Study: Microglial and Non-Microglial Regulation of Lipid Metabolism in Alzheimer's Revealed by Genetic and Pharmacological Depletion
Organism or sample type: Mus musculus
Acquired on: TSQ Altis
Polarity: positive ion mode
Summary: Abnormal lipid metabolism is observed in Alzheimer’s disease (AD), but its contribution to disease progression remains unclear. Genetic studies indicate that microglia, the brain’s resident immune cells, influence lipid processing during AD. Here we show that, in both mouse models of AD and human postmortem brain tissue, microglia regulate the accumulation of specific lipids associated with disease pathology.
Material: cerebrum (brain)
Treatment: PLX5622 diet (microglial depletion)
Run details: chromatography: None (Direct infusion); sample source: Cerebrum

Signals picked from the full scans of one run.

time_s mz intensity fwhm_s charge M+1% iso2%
100 629.9 2.0e5 7 - - -
100 614.2 1.4e5 42 - - -
101 823.1 3.9e5 6 - - -
101 829.2 3.0e5 9 - - -
101 971.6 2.9e5 23 - - -
101 919.9 2.6e5 26 - - -
101 977.9 2.3e5 21 - - -
101 892.3 2.3e5 7 - - -
101 919.0 2.1e5 15 - - -
101 623.0 2.0e5 4 - - -
101 644.4 1.8e5 22 - - -
101 638.5 1.7e5 14 - - -
103 976.5 2.3e5 18 - - -
103 631.8 1.9e5 6 - - -
103 861.2 2.6e5 8 - - -
103 895.9 2.2e5 10 - - -
104 825.2 2.9e5 6 - - -
104 845.1 2.0e5 6 - - -
104 639.0 1.7e5 8 - - -
104 605.8 1.5e5 6 - - -
104 658.4 1.3e5 6 - - -
105 906.7 2.7e5 34 - - -
105 883.3 2.6e5 6 - - -
105 973.7 2.5e5 24 - - -
105 968.0 2.3e5 22 - - -
105 651.1 2.3e5 14 - - -
105 643.6 1.7e5 9 - - -
105 607.1 1.4e5 18 - - -
106 894.3 2.7e5 22 - - -
106 933.8 2.4e5 14 - - -
106 637.0 2.2e5 8 - - -
106 903.0 2.0e5 5 - - -
106 628.8 1.4e5 16 - - -
107 865.7 2.6e5 8 - - -
107 950.1 2.3e5 7 - - -
107 904.1 2.0e5 6 - - -
107 602.1 1.9e5 26 - - -
107 909.0 2.7e5 18 - - -
107 972.3 2.5e5 9 - - -
107 965.3 2.3e5 14 - - -
107 920.3 1.9e5 4 - - -
107 676.7 1.7e5 10 - - -
108 703.0 1.7e5 7 - - -
108 659.2 1.7e5 7 - - -
109 997.6 2.1e5 7 - - -
109 632.1 2.1e5 5 - - -
110 898.1 3.0e5 13 - - -
111 882.9 2.2e5 6 - - -
111 942.4 2.1e5 6 - - -
111 943.4 2.1e5 11 - - -
111 677.8 2.0e5 22 - - -
111 964.9 2.0e5 8 - - -
111 639.8 1.6e5 39 - - -
111 717.4 3.3e5 25 - - -
111 894.6 2.9e5 10 - - -
111 967.1 2.7e5 8 - - -
111 914.2 2.3e5 10 - - -
111 923.1 1.8e5 10 - - -
112 728.4 3.2e5 16 - - -
112 872.1 2.9e5 7 - - -
113 745.2 3.2e5 7 - - -
113 891.7 2.7e5 11 - - -
114 879.3 2.1e5 9 - - -
114 629.8 2.0e5 10 - - -
115 716.8 2.3e5 8 - - -
115 880.2 2.2e5 6 - - -
115 979.1 2.1e5 8 - - -
115 617.8 1.1e5 5 - - -
